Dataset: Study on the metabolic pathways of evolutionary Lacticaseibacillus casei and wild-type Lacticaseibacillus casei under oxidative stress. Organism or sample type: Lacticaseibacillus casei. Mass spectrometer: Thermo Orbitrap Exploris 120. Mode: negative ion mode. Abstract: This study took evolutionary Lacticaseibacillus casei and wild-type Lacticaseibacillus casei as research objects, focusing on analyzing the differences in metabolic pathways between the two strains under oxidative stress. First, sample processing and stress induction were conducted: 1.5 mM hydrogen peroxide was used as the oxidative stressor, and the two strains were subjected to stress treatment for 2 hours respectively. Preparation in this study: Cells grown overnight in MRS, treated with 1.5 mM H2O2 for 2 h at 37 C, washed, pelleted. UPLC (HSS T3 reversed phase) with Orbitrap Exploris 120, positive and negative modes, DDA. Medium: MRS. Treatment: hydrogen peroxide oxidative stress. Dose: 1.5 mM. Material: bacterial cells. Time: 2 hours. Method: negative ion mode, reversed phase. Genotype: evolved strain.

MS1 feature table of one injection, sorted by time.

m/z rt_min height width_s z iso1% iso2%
102.9488 0.05 9.9e5 3 - - -
113.0244 0.05 6.5e5 5 - - -
96.9601 0.05 8.7e5 14 - - -
72.9931 0.06 6.2e5 1 - - -
122.0248 0.06 4.5e5 10 - - -
115.0401 0.07 5.0e5 2 - - -
146.9386 0.09 3.5e6 1 - - -
102.9488 0.09 1.0e6 3 1 3 -
125.8731 0.09 4.5e5 3 - - -
75.0087 0.10 3.2e6 2 - - -
99.0087 0.11 4.2e5 2 1 10 -
91.0037 0.13 1.2e6 3 - - -
112.9993 0.13 5.7e5 15 - - -
75.0087 0.13 3.5e6 3 - - -
115.0400 0.14 5.5e5 1 - - -
102.9488 0.15 9.0e5 2 - - -
72.9931 0.15 8.2e5 7 - - -
100.0040 0.15 4.8e5 6 - - -
88.0040 0.16 6.0e5 30 - - -
125.8732 0.18 4.9e5 7 - - -
91.0037 0.19 1.1e6 3 - - -
102.9488 0.19 9.2e5 4 - - -
99.0088 0.19 4.4e5 11 1 6 -
146.9386 0.20 3.2e6 22 - - -
72.9931 0.20 6.1e5 2 - - -
72.9931 0.21 5.9e5 2 - - -
115.0401 0.22 5.5e5 6 - - -
122.0248 0.23 4.7e5 6 - - -
125.8732 0.23 4.2e5 2 - - -
75.0087 0.27 3.4e6 3 - - -
96.9601 0.27 7.8e5 5 - - -
102.9488 0.27 9.5e5 4 - - -
115.0400 0.28 5.2e5 2 - - -
72.9931 0.30 7.5e5 6 - - -
102.9488 0.31 9.3e5 12 - - -
100.0040 0.31 4.5e5 8 - - -
125.8732 0.31 4.5e5 7 - - -
88.9880 0.33 3.0e6 23 - - -
122.0247 0.33 4.5e5 3 - - -
75.0087 0.34 3.3e6 3 - - -
91.0036 0.36 1.2e6 11 - - -
72.9931 0.36 5.9e5 3 - - -
115.0401 0.38 4.8e5 1 - - -
115.0401 0.39 5.2e5 5 - - -
75.0087 0.41 3.1e6 3 - - -
96.9601 0.41 6.7e5 3 - - -
91.0037 0.41 1.1e6 2 - - -
121.0295 0.42 4.8e5 13 - - -
75.0087 0.45 3.4e6 3 - - -
195.8110 0.45 1.9e6 4 1 3 -
199.8050 0.45 1.2e6 4 - - -
99.0088 0.46 4.1e5 17 - - -
197.8080 0.47 2.3e6 4 1 3 -
72.9931 0.47 6.4e5 9 - - -
75.0087 0.48 3.3e6 2 - - -
207.8368 0.48 1.5e6 5 - - -
205.8397 0.48 1.7e6 4 - - -
215.8686 0.48 1.2e6 5 - - -
217.8656 0.48 8.4e5 4 - - -
209.8339 0.48 5.2e5 4 - - -
294.8799 0.49 8.3e5 1 - - -
304.9091 0.49 2.5e6 1 - - -
170.8333 0.49 5.5e5 2 - - -
148.9498 0.50 2.1e6 3 1 13 41
91.0037 0.50 1.3e6 2 - - -
203.0049 0.50 9.0e5 3 1 15 17
275.9062 0.50 7.5e5 3 - - -
306.9067 0.50 5.1e5 3 1 21 -
172.8304 0.50 4.4e5 2 - - -
164.9273 0.50 9.4e5 3 - - -
218.9824 0.50 6.8e5 3 - - -
506.8684 0.50 4.3e5 2 - - -
320.8861 0.51 1.1e6 3 - - -
502.9180 0.51 1.3e6 2 1 46 24
392.8880 0.51 1.1e6 2 - - -
472.9248 0.51 9.3e5 2 1 47 57
376.9104 0.51 8.4e5 2 1 35 64
178.9491 0.51 7.3e5 3 - - -
394.8849 0.51 6.7e5 2 1 24 24
630.8780 0.51 5.7e5 2 1 55 63
603.8842 0.51 5.7e5 2 - - -
604.8814 0.51 5.6e5 2 1 46 -
520.8923 0.51 4.9e5 2 - - -
262.9302 0.52 3.5e6 3 1 28 57
417.8923 0.52 3.0e6 2 - - -
130.9837 0.52 2.5e6 3 1 12 15
548.8518 0.52 2.1e6 2 1 37 21
434.8699 0.52 2.0e6 3 - - -
278.9077 0.52 2.0e6 3 1 15 42
500.9199 0.52 1.9e6 2 - - -
547.8505 0.52 1.6e6 2 - - -
114.9888 0.52 1.3e6 3 - - -
501.9210 0.52 1.2e6 2 - - -
244.9641 0.52 1.1e6 3 - - -
618.8603 0.52 1.1e6 2 1 55 51
563.8280 0.52 9.3e5 2 - - -
602.8827 0.52 7.0e5 2 - - -
406.9099 0.52 6.8e5 2 - - -
662.8328 0.52 6.6e5 2 1 55 44
646.8548 0.52 5.8e5 2 - - -
634.8369 0.52 5.6e5 2 1 58 47
435.8674 0.52 5.6e5 3 - - -
408.8644 0.52 5.5e5 3 - - -
776.8125 0.52 5.5e5 1 1 68 58
332.9627 0.52 5.3e5 3 - - -
488.9025 0.52 4.6e5 2 - - -
522.8452 0.52 4.5e5 2 1 34 71
647.8555 0.52 4.4e5 2 1 58 31
761.8366 0.52 4.1e5 1 - - -
760.8349 0.52 4.1e5 2 - - -
433.8698 0.52 3.5e6 2 - - -
146.9612 0.52 2.4e6 3 - - -
293.8832 0.52 2.0e6 3 1 33 45
449.8472 0.52 1.1e6 2 - - -
276.9535 0.52 9.6e5 3 - - -
292.9295 0.52 7.9e5 2 1 16 14
312.9033 0.52 7.9e5 2 - - -
531.8728 0.52 7.7e5 2 - - -
112.9993 0.52 6.9e5 11 - - -
564.8279 0.52 6.5e5 2 1 32 -
504.8802 0.52 5.3e5 2 1 53 -
314.9000 0.52 4.8e5 2 - - -
246.9613 0.52 4.3e5 2 - - -
145.9418 0.53 2.8e6 3 - - -
305.9087 0.53 1.6e6 3 - - -
334.8649 0.53 7.0e5 2 - - -
309.8608 0.53 4.4e5 1 - - -
503.0172 0.53 2.6e6 1 1 48 27
518.9946 0.53 1.5e6 1 - - -
487.0398 0.53 1.5e6 1 - - -
616.9973 0.53 1.1e6 1 - - -
632.9749 0.53 9.2e5 1 - - -
533.9704 0.53 7.2e5 1 - - -
316.1001 0.53 6.6e5 2 1 26 -
489.0376 0.53 6.3e5 1 - - -
517.9928 0.53 6.3e5 1 - - -
179.9029 0.53 6.2e5 1 - - -
101.9519 0.53 5.9e5 2 - - -
534.9711 0.53 4.9e5 1 - - -
601.0187 0.53 4.6e5 2 - - -
330.1159 0.53 4.6e5 1 - - -
332.0778 0.53 4.1e5 1 - - -
275.0563 0.54 3.4e6 1 - - -
389.0366 0.54 3.3e6 1 1 19 -
202.1198 0.54 2.3e6 2 1 8 -
290.0317 0.54 2.2e6 1 - - -
375.1260 0.54 1.7e6 1 1 27 12
230.1260 0.54 1.6e6 2 - - -
178.9779 0.54 1.5e6 1 - - -
405.0140 0.54 1.4e6 1 - - -
206.9728 0.54 1.3e6 1 - - -
404.0126 0.54 1.2e6 1 - - -
274.1411 0.54 1.1e6 2 - - -
245.0630 0.54 1.0e6 1 - - -
333.1418 0.54 7.0e5 2 - - -
299.0230 0.54 6.4e5 1 - - -
275.0729 0.54 6.3e5 1 - - -
489.1064 0.54 5.5e5 1 - - -
347.1573 0.54 5.3e5 2 - - -
291.0509 0.54 5.0e5 1 - - -
260.1255 0.54 4.8e5 2 - - -
437.1093 0.54 4.5e5 1 - - -
419.9904 0.54 4.5e5 1 - - -
303.1676 0.54 4.3e5 1 - - -
291.0278 0.54 4.2e5 1 - - -
289.1520 0.54 4.2e5 2 - - -
331.1628 0.54 4.1e5 2 - - -
287.0849 0.54 2.5e6 1 - - -
88.9880 0.54 2.4e6 3 - - -
356.9239 0.54 1.9e6 1 - - -
211.0838 0.54 1.9e6 3 - - -
303.0625 0.54 1.7e6 1 - - -
216.1355 0.54 1.6e6 2 1 13 -
225.0995 0.54 1.6e6 3 - - -
293.1357 0.54 1.4e6 2 1 12 -
340.9464 0.54 1.4e6 1 - - -
343.0441 0.54 1.3e6 1 - - -
457.0245 0.54 1.2e6 1 - - -
232.1304 0.54 1.2e6 2 - - -
161.0933 0.54 1.1e6 2 - - -
246.1461 0.54 1.1e6 2 - - -
239.1151 0.54 9.2e5 4 - - -
222.0375 0.54 7.6e5 1 - - -
323.1461 0.54 7.4e5 2 - - -
378.1883 0.54 7.0e5 2 - - -
217.1194 0.54 5.5e5 2 - - -
473.0020 0.54 5.0e5 1 - - -
469.2041 0.54 4.7e5 2 - - -
284.0202 0.54 4.7e5 1 - - -
355.0722 0.55 2.0e6 1 - - -
395.0537 0.55 1.7e6 1 - - -
463.0416 0.55 1.5e6 1 - - -
411.0308 0.55 1.3e6 1 - - -
371.0496 0.55 1.1e6 1 - - -
257.9192 0.55 9.9e5 1 - - -
264.1467 0.55 9.5e5 2 - - -
424.9109 0.55 8.3e5 1 - - -
284.1230 0.55 6.8e5 3 - - -
122.0248 0.55 4.8e5 11 - - -
336.0298 0.55 4.6e5 1 - - -
378.9168 0.55 3.0e6 1 - - -
310.9310 0.55 2.4e6 1 - - -
229.0807 0.55 1.7e6 2 - - -
430.9285 0.55 1.2e6 1 - - -
479.0177 0.55 1.2e6 1 - - -
423.0598 0.55 1.1e6 1 - - -
547.0054 0.55 9.7e5 1 - - -
369.1981 0.55 9.2e5 3 - - -
393.8941 0.55 9.0e5 1 - - -
270.1073 0.55 9.0e5 2 - - -
439.0361 0.55 9.0e5 1 - - -
102.9568 0.55 8.7e5 3 - - -
325.9066 0.55 8.4e5 1 - - -
361.1229 0.55 7.6e5 2 - - -
531.0286 0.55 7.5e5 1 - - -
614.9919 0.55 7.4e5 1 - - -
491.0476 0.55 7.4e5 1 - - -
498.9162 0.55 6.4e5 1 - - -
350.1559 0.55 5.9e5 2 - - -
279.0712 0.55 4.9e5 3 - - -
231.0632 0.55 4.3e5 1 - - -
314.1338 0.55 4.2e5 1 - - -
503.2457 0.55 4.1e5 1 - - -
443.1264 0.56 1.8e6 3 1 17 -
446.9043 0.56 1.4e6 1 - - -
514.8920 0.56 1.3e6 1 - - -
394.8913 0.56 1.0e6 2 - - -
530.8668 0.56 9.2e5 1 - - -
582.8788 0.56 8.5e5 1 - - -
297.0681 0.56 8.2e5 2 - - -
462.8792 0.56 7.4e5 1 - - -
437.1854 0.56 7.2e5 3 - - -
493.9990 0.56 6.2e5 3 - - -
505.1731 0.56 5.6e5 3 - - -
365.0556 0.56 5.2e5 1 - - -
573.1608 0.56 5.0e5 2 - - -
199.0702 0.56 4.8e5 2 - - -
545.1543 0.56 4.7e5 1 - - -
417.0480 0.56 2.2e6 2 1 14 -
281.0732 0.56 1.8e6 2 - - -
358.0245 0.56 1.3e6 3 - - -
598.8538 0.56 7.1e5 1 - - -
595.0747 0.56 6.5e5 2 - - -
312.0192 0.56 6.4e5 2 - - -
561.9875 0.56 4.9e5 1 - - -
765.0911 0.56 4.7e5 1 - - -
629.1153 0.56 4.2e5 1 - - -
293.0870 0.56 4.2e5 3 - - -
513.0418 0.56 3.4e6 3 1 15 -
349.0604 0.56 2.3e6 2 - - -
568.9967 0.56 2.1e6 2 - - -
636.9843 0.56 2.1e6 2 - - -
433.0220 0.56 1.9e6 2 - - -
704.9715 0.56 1.6e6 2 1 21 26
290.0373 0.56 1.4e6 3 - - -
511.1140 0.56 1.1e6 2 - - -
426.0117 0.56 8.3e5 3 - - -
717.0045 0.56 8.1e5 2 - - -
527.0875 0.56 7.7e5 2 - - -
577.9608 0.56 7.4e5 2 - - -
509.9733 0.56 6.7e5 2 - - -
145.0983 0.56 6.0e5 3 - - -
840.9460 0.56 5.7e5 2 - - -
579.1011 0.56 5.6e5 2 - - -
663.0613 0.56 4.6e5 2 - - -
794.9503 0.56 4.3e5 2 - - -
876.8231 0.56 4.3e5 2 - - -
664.9909 0.57 3.1e6 2 1 15 -
501.0096 0.57 2.3e6 2 - - -
720.9453 0.57 2.1e6 2 - - -
581.0298 0.57 2.0e6 2 - - -
652.9577 0.57 1.7e6 2 - - -
584.9702 0.57 1.6e6 2 - - -
649.0169 0.57 1.4e6 2 - - -
656.8855 0.57 1.4e6 2 - - -
788.9324 0.57 1.3e6 2 - - -
365.0344 0.57 1.2e6 3 - - -
772.9591 0.57 1.1e6 2 - - -
516.9833 0.57 1.1e6 2 - - -
856.9206 0.57 9.9e5 2 - - -
668.9310 0.57 9.8e5 2 - - -
804.9044 0.57 9.6e5 2 - - -
391.1126 0.57 9.4e5 3 - - -
872.8926 0.57 8.3e5 2 - - -
448.9957 0.57 8.3e5 2 - - -
459.1004 0.57 8.1e5 3 - - -
373.9986 0.57 8.1e5 2 - - -
924.9067 0.57 6.5e5 2 - - -
600.9440 0.57 6.3e5 2 - - -
868.9527 0.57 5.8e5 2 - - -
380.0068 0.57 5.6e5 2 - - -
724.8721 0.57 5.6e5 2 - - -
521.1468 0.57 5.6e5 3 - - -
888.8655 0.57 5.5e5 1 - - -
661.9222 0.57 4.8e5 2 - - -
244.0318 0.57 4.7e5 3 - - -
731.0494 0.57 4.6e5 2 - - -
229.0597 0.57 4.4e5 2 - - -
307.1028 0.57 4.3e5 3 - - -
697.1032 0.57 4.1e5 2 - - -
840.7821 0.57 3.4e6 1 1 18 20
680.9646 0.57 3.2e6 2 1 18 27
588.8978 0.57 3.2e6 2 - - -
740.8469 0.57 2.5e6 2 - - -
824.8076 0.57 2.4e6 2 1 18 18
732.9782 0.57 2.0e6 2 1 22 -
908.7698 0.57 1.5e6 2 - - -
816.9395 0.57 1.4e6 2 - - -
736.9176 0.57 1.3e6 2 - - -
808.8349 0.57 1.2e6 2 - - -
395.9802 0.57 1.0e6 2 - - -
820.8759 0.57 9.6e5 2 - - -
730.8142 0.57 9.4e5 1 - - -
940.8807 0.57 7.8e5 1 - - -
976.7568 0.57 7.8e5 1 - - -
738.8008 0.57 7.8e5 1 - - -
441.9861 0.57 7.2e5 2 - - -
968.8888 0.57 6.8e5 1 - - -
780.9001 0.57 6.6e5 2 - - -
645.9483 0.57 6.6e5 2 - - -
798.8012 0.57 6.5e5 2 - - -
327.9930 0.57 6.2e5 2 - - -
742.8505 0.57 5.9e5 1 - - -
593.9349 0.57 5.9e5 2 - - -
952.9156 0.57 5.8e5 1 - - -
960.7826 0.57 5.3e5 2 - - -
532.9575 0.57 4.9e5 1 - - -
471.1322 0.57 4.8e5 3 - - -
744.8998 0.57 4.6e5 1 - - -
790.9338 0.57 4.4e5 1 - - -
457.9601 0.57 4.2e5 2 - - -
612.9771 0.58 3.4e6 2 1 16 -
652.7936 0.58 3.2e6 2 - - -
788.7686 0.58 3.0e6 2 - - -
720.7812 0.58 2.9e6 2 1 18 35
748.9521 0.58 2.4e6 2 1 22 19
856.7562 0.58 2.1e6 2 1 20 27
696.9385 0.58 1.9e6 2 - - -
924.7437 0.58 1.7e6 1 - - -
764.9263 0.58 1.6e6 2 - - -
804.7427 0.58 1.3e6 2 - - -
872.7298 0.58 1.2e6 2 - - -
892.7953 0.58 1.1e6 2 - - -
832.9147 0.58 1.0e6 2 - - -
800.9648 0.58 1.0e6 2 - - -
884.9280 0.58 9.9e5 2 - - -
654.7923 0.58 9.5e5 2 - - -
900.9019 0.58 9.5e5 2 - - -
790.7674 0.58 8.7e5 2 - - -
764.8075 0.58 8.7e5 1 - - -
940.7172 0.58 8.5e5 1 - - -
836.8494 0.58 8.5e5 1 - - -
806.7884 0.58 7.6e5 1 - - -
992.7287 0.58 7.2e5 1 - - -
790.8152 0.58 7.1e5 1 - - -
752.8890 0.58 7.0e5 2 - - -
712.9129 0.58 6.3e5 2 - - -
814.7742 0.58 6.2e5 1 - - -
722.8267 0.58 6.2e5 1 - - -
698.9381 0.58 5.9e5 1 - - -
525.9469 0.58 5.8e5 2 - - -
760.8738 0.58 5.7e5 1 - - -
786.8784 0.58 5.4e5 1 - - -
820.7168 0.58 5.3e5 1 - - -
926.7429 0.58 5.2e5 1 - - -
802.8543 0.58 5.0e5 1 - - -
810.8402 0.58 5.0e5 1 - - -
726.8797 0.58 4.9e5 1 - - -
644.9248 0.58 4.8e5 1 - - -
714.8407 0.58 4.6e5 2 - - -
680.8463 0.58 4.5e5 1 - - -
657.1214 0.58 4.5e5 2 - - -
766.9257 0.58 4.5e5 1 - - -
584.8063 0.58 2.6e6 2 - - -
364.8697 0.58 2.4e6 2 - - -
409.0146 0.58 2.4e6 2 - - -
628.9510 0.58 1.9e6 2 - - -
560.9637 0.58 1.4e6 2 - - -
736.7554 0.58 1.2e6 2 - - -
586.8052 0.58 7.9e5 2 - - -
282.9063 0.58 7.1e5 2 - - -
848.8903 0.58 7.1e5 2 - - -
832.7967 0.58 6.9e5 2 - - -
448.8313 0.58 6.5e5 2 - - -
916.8773 0.58 6.5e5 1 - - -
157.0119 0.58 6.2e5 3 - - -
518.8170 0.58 5.9e5 2 - - -
780.7817 0.58 5.2e5 1 - - -
196.9470 0.59 3.2e6 2 - - -
131.0826 0.59 2.9e6 4 - - -
558.8246 0.59 2.9e6 1 - - -
542.8506 0.59 2.1e6 1 - - -
335.1573 0.59 2.1e6 2 - - -
516.8186 0.59 1.9e6 2 - - -
458.8888 0.59 1.3e6 1 - - -
492.9762 0.59 9.9e5 2 - - -
341.0272 0.59 9.7e5 2 - - -
403.1448 0.59 9.6e5 3 - - -
602.9694 0.59 8.2e5 2 - - -
648.7937 0.59 8.0e5 1 - - -
